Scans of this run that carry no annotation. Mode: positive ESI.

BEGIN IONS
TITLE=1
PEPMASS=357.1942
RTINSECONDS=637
223.0730 11
355.1790 100
355.2157 49
357.1940 93
END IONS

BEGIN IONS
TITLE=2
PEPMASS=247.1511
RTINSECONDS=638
124.0600 100
134.9527 4
135.9459 17
148.0634 19
165.0923 6
END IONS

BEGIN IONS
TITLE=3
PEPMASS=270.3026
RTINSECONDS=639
102.0953 3
186.2034 48
204.0400 6
210.1307 3
226.2324 13
268.2519 3
270.3021 100
END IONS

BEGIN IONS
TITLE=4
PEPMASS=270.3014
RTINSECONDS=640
83.0527 3
102.0979 4
135.0607 2
186.2013 41
187.2066 5
189.0945 3
204.0438 4
226.2379 17
254.2357 6
268.2531 4
270.3018 100
END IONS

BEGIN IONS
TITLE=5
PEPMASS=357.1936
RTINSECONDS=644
82.9095 10
189.1100 8
315.1848 13
355.1797 72
355.2753 22
357.1941 100
END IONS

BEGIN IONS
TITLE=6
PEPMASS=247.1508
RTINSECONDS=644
107.0308 10
117.9315 11
124.0599 100
125.0626 6
135.9446 16
148.0611 9
165.0930 7
207.1098 7
245.1500 5
END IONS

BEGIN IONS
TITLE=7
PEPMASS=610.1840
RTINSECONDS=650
147.0408 11
149.0211 15
167.0326 13
221.0665 26
239.0791 31
240.0806 15
266.9832 12
281.0375 12
284.9964 28
285.9976 10
299.0488 34
355.0611 100
356.0623 31
357.0601 19
400.9745 11
415.0294 12
418.9897 13
608.6675 9
END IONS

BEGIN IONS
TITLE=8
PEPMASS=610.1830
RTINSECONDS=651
73.0120 10
147.0410 9
149.0203 16
167.0327 11
221.0673 21
239.0791 40
266.9857 14
281.0385 17
284.9970 36
285.9987 11
299.0498 35
300.0505 9
355.0608 100
356.0611 33
357.0591 22
400.9774 12
415.0300 10
418.9888 11
END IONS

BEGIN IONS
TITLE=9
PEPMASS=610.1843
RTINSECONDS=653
73.0121 10
149.0205 21
167.0330 18
221.0669 24
239.0795 39
240.0812 10
266.9856 16
281.0381 16
284.9974 43
285.9978 12
299.0500 38
300.0502 13
355.0604 100
356.0622 35
357.0589 20
400.9787 10
415.0308 9
418.9873 13
END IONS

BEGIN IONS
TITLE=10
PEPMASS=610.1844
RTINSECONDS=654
73.0115 16
149.0197 13
200.9335 13
221.0667 34
239.0788 40
240.0770 14
266.9834 15
281.0367 17
284.9969 69
286.9939 15
299.0514 42
300.0536 28
355.0609 100
356.0609 57
357.0597 35
415.0326 29
418.9895 20
608.6743 52
END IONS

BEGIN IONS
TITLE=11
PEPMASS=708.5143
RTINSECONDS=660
383.1304 6
439.1964 16
440.2090 3
495.2628 83
496.2667 26
497.2742 5
551.3284 94
552.3292 40
553.3309 8
607.3908 100
608.3934 43
609.3978 8
663.4561 70
664.4576 44
665.4581 9
708.5092 2
END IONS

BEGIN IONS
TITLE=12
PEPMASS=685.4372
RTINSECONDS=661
685.4371 100
END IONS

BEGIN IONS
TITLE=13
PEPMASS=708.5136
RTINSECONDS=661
383.1319 3
439.1978 17
440.2005 5
495.2632 90
496.2652 33
497.2691 3
551.3273 100
552.3307 39
553.3352 8
607.3921 97
608.3938 44
609.3973 10
663.4547 77
664.4595 36
665.4586 9
708.5123 2
END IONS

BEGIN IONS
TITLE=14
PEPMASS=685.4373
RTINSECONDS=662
685.4376 100
END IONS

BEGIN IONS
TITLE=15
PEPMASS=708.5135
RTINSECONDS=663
383.1350 2
439.1983 16
440.2003 3
495.2637 89
496.2672 27
497.2692 5
551.3273 100
552.3304 39
553.3338 8
607.3914 89
608.3940 44
609.3962 8
663.4539 72
664.4583 31
665.4624 7
END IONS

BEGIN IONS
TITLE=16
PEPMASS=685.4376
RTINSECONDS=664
685.4370 100
END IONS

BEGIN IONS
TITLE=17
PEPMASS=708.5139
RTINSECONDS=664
439.1982 15
440.2024 4
495.2619 82
496.2683 31
497.2702 5
551.3264 100
552.3295 40
553.3315 6
607.3904 90
608.3958 35
609.3955 10
663.4530 68
664.4560 26
665.4644 8
708.5201 3
END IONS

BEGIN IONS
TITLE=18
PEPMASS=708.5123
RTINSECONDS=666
158.9397 2
181.0627 2
383.1324 3
439.1980 14
495.2628 84
496.2674 34
497.2615 4
551.3265 100
552.3275 28
553.3360 5
559.5129 4
607.3915 74
608.3972 44
609.3968 9
663.4556 78
664.4593 38
665.4576 8
708.5162 3
END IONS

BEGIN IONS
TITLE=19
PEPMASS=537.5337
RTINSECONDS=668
281.2822 15
282.2668 100
283.2694 19
284.2748 3
299.2957 20
300.2976 6
537.5349 4
END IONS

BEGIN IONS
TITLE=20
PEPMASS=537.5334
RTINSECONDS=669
281.2837 19
282.2659 100
283.2694 20
284.2762 3
299.2952 21
300.2970 6
537.5330 3
END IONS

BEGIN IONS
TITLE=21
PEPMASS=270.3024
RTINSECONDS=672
85.0691 2
90.9450 2
102.0982 6
184.1871 5
186.2022 34
187.2055 2
226.2368 9
227.2378 4
268.2515 3
270.3021 100
END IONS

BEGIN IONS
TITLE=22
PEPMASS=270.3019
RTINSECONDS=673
97.0720 3
100.0811 2
102.0975 2
123.0537 2
134.9776 3
184.1854 2
186.2009 37
187.2042 3
204.0431 3
226.2388 10
227.2388 4
254.2327 3
268.2499 2
270.3013 100
END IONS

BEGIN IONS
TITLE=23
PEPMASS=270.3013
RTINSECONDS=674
102.0981 5
148.0645 3
158.1667 2
164.0588 2
184.1836 4
186.2017 33
187.2028 4
226.2359 12
230.1238 3
254.2275 3
268.2483 3
270.3015 100
END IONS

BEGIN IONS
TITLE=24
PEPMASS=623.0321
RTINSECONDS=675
245.9202 4
269.9270 4
331.9438 10
333.9392 4
351.9531 6
393.9651 14
413.9670 10
415.9643 9
455.9839 14
457.9788 4
475.9901 11
477.9844 27
478.9856 6
540.0040 78
541.0145 11
558.0178 23
621.4178 4
623.0324 100
END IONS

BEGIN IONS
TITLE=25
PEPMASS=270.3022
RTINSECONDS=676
83.0515 3
100.0793 2
102.0968 4
158.1694 2
186.2012 34
202.0282 1
204.0425 2
226.2356 16
227.2391 2
230.1231 1
268.2488 1
270.3019 100
END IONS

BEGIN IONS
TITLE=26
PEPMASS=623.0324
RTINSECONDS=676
289.9282 6
331.9443 9
351.9509 7
353.9474 4
371.9661 4
393.9667 7
413.9717 12
415.9665 10
455.9824 10
457.9776 6
475.9900 10
477.9856 28
478.9832 5
540.0048 83
541.0052 9
558.0134 22
559.0187 4
623.0306 100
END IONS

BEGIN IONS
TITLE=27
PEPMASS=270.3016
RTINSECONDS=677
84.0542 2
148.0686 2
184.1897 3
186.2014 28
187.2043 9
204.0476 2
211.0757 2
226.2358 13
227.2427 4
228.1033 2
268.2490 3
270.3011 100
END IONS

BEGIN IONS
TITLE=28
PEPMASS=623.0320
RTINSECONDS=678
289.9315 5
311.9345 4
331.9455 8
351.9543 5
373.9575 4
393.9601 15
413.9694 9
415.9662 7
455.9838 16
457.9823 5
475.9886 12
477.9845 35
478.9855 7
540.0039 81
541.0063 12
558.0142 33
621.4193 5
623.0322 100
END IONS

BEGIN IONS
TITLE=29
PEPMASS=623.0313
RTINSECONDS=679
269.9205 5
331.9473 6
351.9516 7
373.9637 4
393.9663 17
413.9750 9
415.9666 12
455.9842 8
457.9781 4
475.9908 20
477.9867 27
478.9849 7
540.0046 82
541.0055 8
558.0139 25
620.7075 4
621.4171 4
623.0299 100
END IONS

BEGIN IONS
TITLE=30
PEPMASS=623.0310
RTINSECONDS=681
125.9635 4
290.9154 5
331.9459 8
352.9310 4
373.9559 5
393.9640 23
413.9691 14
415.9641 11
455.9814 13
457.9821 6
475.9896 20
477.9854 28
478.9875 4
494.0078 4
540.0043 77
541.0026 5
558.0142 29
623.0305 100
END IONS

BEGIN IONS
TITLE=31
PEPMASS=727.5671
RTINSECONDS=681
163.0480 2
163.1253 1
226.9330 3
289.0909 2
319.1770 68
320.1810 12
331.1730 2
337.1394 2
349.1852 3
369.1721 2
381.3384 2
685.4366 53
686.4384 24
687.4441 6
725.6813 1
727.5643 100
END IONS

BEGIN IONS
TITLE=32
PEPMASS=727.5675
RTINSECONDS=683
146.9824 3
162.1111 3
165.0655 3
226.9314 6
245.1013 3
251.1123 3
291.1814 3
319.1784 81
320.1799 11
321.1833 5
349.1900 26
351.1411 3
381.3331 3
685.4363 95
686.4427 31
687.4485 9
725.5771 3
727.5667 100
END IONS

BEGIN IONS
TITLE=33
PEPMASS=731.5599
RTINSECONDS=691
95.0536 5
109.0715 5
158.9426 5
163.1244 4
201.1461 6
226.9338 10
336.9808 3
349.1907 91
349.2608 3
350.1927 20
351.1894 5
383.3588 10
384.3520 4
686.4451 3
687.4407 6
729.3464 4
729.5726 5
731.5618 100
END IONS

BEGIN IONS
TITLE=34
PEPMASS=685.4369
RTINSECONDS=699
158.9454 3
219.1186 3
226.9356 4
253.0908 3
291.9925 3
317.1939 3
343.2181 4
355.1525 4
356.1879 3
379.1566 3
627.5306 3
682.5694 3
683.4199 3
683.6238 3
685.4388 100
END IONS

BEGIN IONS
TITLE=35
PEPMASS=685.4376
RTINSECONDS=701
84.9937 3
151.1260 2
195.0791 3
226.9313 4
279.1363 3
281.1247 3
309.1591 2
313.1528 3
385.1819 3
559.5195 3
682.5948 2
683.3387 5
683.4233 4
683.6221 3
685.4383 100
END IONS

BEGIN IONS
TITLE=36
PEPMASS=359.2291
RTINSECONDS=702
90.9447 18
158.9405 5
197.0980 5
226.9305 8
245.1345 5
315.1845 4
341.2015 5
357.1914 43
357.2517 5
359.2320 100
END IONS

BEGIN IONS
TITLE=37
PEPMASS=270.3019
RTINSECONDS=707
102.0988 4
109.0728 2
111.0899 2
134.9754 2
162.0791 2
182.1758 2
184.1854 6
186.2004 37
187.2126 3
204.0433 2
205.0275 2
211.0773 2
226.2368 22
227.2397 4
230.1274 3
268.2478 4
270.3020 100
END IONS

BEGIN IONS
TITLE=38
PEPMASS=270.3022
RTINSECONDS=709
97.0727 3
102.0932 2
184.1836 5
186.2023 47
187.1362 2
187.2056 5
226.2354 17
230.1269 5
268.2472 4
270.3019 100
END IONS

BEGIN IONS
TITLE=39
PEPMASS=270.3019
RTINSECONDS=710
83.0523 2
84.0590 2
97.0729 2
100.0844 2
102.0967 3
186.2009 37
187.2014 2
226.2362 11
227.2389 2
254.2337 2
268.2473 3
270.3024 100
END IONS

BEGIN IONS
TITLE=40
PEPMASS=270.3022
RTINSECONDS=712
72.0455 3
83.0526 3
121.0495 2
186.2021 31
187.2051 4
226.2367 19
227.2453 2
254.2398 3
268.2493 4
270.3022 100
END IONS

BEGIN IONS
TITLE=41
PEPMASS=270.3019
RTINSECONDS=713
97.0692 3
102.1006 2
148.0604 2
184.1853 5
186.2023 38
203.0476 3
204.0414 8
226.2361 16
227.2394 5
230.1214 3
254.2346 2
268.2448 6
270.3019 100
END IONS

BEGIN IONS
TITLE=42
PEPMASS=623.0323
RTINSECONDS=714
226.9331 5
287.9300 7
289.9286 6
331.9420 7
351.9541 6
371.9614 5
393.9642 13
413.9714 17
415.9661 9
455.9816 19
457.9756 10
475.9899 12
477.9857 37
478.9866 7
540.0023 71
541.0060 10
558.0128 30
623.0312 100
END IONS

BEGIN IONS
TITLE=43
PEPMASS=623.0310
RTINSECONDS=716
289.9339 5
311.9362 5
331.9438 11
349.9616 6
351.9505 7
393.9641 11
413.9699 9
415.9666 7
455.9824 19
457.9846 7
475.9886 14
477.9837 27
540.0042 90
541.0056 8
558.0129 22
620.7110 5
621.4254 5
623.0325 100
END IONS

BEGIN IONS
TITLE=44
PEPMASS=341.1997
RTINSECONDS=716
86.0640 5
157.0806 7
205.0443 6
296.3192 6
339.1832 24
341.1998 100
END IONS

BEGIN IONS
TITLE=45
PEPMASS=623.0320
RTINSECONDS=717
269.9275 4
274.9203 5
291.9236 4
329.9475 4
331.9439 10
351.9512 6
353.9463 4
393.9629 13
413.9700 8
415.9611 12
455.9820 13
457.9732 5
475.9922 11
477.9853 27
540.0039 75
541.0076 10
558.0137 23
623.0317 100
END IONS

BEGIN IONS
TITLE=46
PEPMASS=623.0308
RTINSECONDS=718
226.9349 5
289.9306 9
291.9270 5
331.9435 9
351.9477 7
353.9491 6
393.9638 12
395.9583 6
413.9702 7
415.9667 8
455.9802 13
457.9875 5
475.9894 15
477.9846 23
540.0041 71
541.0120 8
558.0165 27
623.0317 100
END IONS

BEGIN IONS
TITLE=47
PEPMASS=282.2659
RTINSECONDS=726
83.0527 10
95.0526 5
115.9337 7
123.0855 6
135.0909 5
143.1408 5
215.8704 5
220.0463 6
222.2057 4
223.0756 4
238.2362 11
240.2525 100
241.2547 23
242.2535 5
282.2661 30
END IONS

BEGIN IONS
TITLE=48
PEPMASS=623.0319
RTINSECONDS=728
289.9289 4
309.9422 4
331.9423 8
333.9403 4
351.9494 5
353.9489 4
393.9633 15
413.9706 11
415.9637 10
455.9849 15
457.9781 5
475.9893 13
477.9858 34
478.9833 4
540.0039 85
541.0035 10
558.0137 28
623.0323 100
END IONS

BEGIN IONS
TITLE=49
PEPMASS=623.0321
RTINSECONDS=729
289.9304 5
331.9426 8
351.9513 7
393.9631 21
395.9607 4
413.9704 10
415.9666 11
455.9800 14
457.9778 4
475.9914 19
477.9853 34
478.9877 4
540.0040 92
541.0063 12
558.0145 29
623.0325 100
END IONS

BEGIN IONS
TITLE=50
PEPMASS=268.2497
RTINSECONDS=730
95.0536 5
97.0701 6
102.0969 10
109.0705 5
111.0862 4
114.1008 5
133.9633 3
156.1529 4
158.1643 4
184.1859 10
186.2017 55
187.2078 6
226.2357 100
227.2399 24
228.2399 4
249.1033 3
268.2501 24
END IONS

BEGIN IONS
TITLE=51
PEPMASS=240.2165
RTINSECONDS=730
69.0338 6
83.0521 23
86.0643 5
112.0858 5
114.0970 7
123.0886 12
142.1360 4
181.0822 4
181.1386 6
198.0833 4
198.2017 100
199.2047 12
240.2156 11
END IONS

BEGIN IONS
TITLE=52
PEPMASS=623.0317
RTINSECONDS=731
289.9298 5
291.9261 4
331.9443 6
351.9513 10
393.9641 17
413.9706 8
415.9676 9
455.9823 15
457.9798 7
475.9904 15
477.9851 32
540.0038 85
541.0087 8
558.0157 26
623.0312 100
END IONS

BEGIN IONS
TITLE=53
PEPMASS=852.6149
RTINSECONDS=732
85.0680 6
158.9406 13
169.1733 6
184.0510 10
200.9329 11
226.9334 31
242.9218 7
310.9161 14
336.9197 8
362.9186 5
378.9079 23
428.3131 12
446.8955 15
582.8732 7
665.5931 6
667.6017 100
668.6072 44
669.6107 13
END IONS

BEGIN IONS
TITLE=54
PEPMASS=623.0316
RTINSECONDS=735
289.9298 5
331.9440 9
351.9513 7
393.9635 16
413.9708 11
415.9663 11
455.9834 12
457.9786 4
475.9898 16
477.9852 29
540.0045 76
541.0072 8
558.0153 24
623.0317 100
END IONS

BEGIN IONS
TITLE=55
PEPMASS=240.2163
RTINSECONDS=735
69.0356 5
83.0522 5
97.0729 9
100.0819 20
111.0155 6
114.9263 9
115.9364 7
123.0881 6
128.1185 7
155.9502 6
156.1518 5
192.8565 6
192.8934 5
198.2015 100
199.2052 15
225.0857 5
228.8782 6
240.2179 18
END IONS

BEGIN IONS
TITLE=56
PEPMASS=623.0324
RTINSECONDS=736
289.9312 6
290.9154 4
331.9443 12
351.9504 9
353.9488 5
373.9566 4
393.9639 23
413.9715 15
415.9663 13
455.9818 18
457.9792 6
475.9894 20
477.9859 34
478.9835 5
540.0037 95
541.0071 11
558.0151 29
623.0317 100
END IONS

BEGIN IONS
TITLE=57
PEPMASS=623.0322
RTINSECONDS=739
269.9222 4
289.9312 6
331.9432 12
333.9389 4
351.9507 7
373.9571 4
393.9634 20
413.9704 12
415.9666 12
455.9828 17
457.9793 6
475.9900 19
477.9860 33
478.9852 4
540.0040 85
541.0066 12
558.0159 28
623.0319 100
END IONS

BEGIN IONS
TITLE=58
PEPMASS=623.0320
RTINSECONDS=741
289.9305 5
290.9149 4
331.9435 11
351.9500 7
393.9636 18
413.9709 11
415.9652 10
455.9828 17
457.9804 4
475.9899 17
477.9853 27
540.0040 80
541.0061 9
558.0156 24
623.0316 100
END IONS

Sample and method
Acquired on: maXis
Study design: Crude extracts of Sarcophyton soft corals collected around Palau were profiled by LC-MS/MS to explore cembranoid diterpene chemistry. Samples cover two species and genetic clades from several reef sites, alongside reference cembranoid standards and blanks.
Run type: blank
Method: C18 reverse phase, ESI positive, maXis
Study: Sarcophyton coral samples from Palau
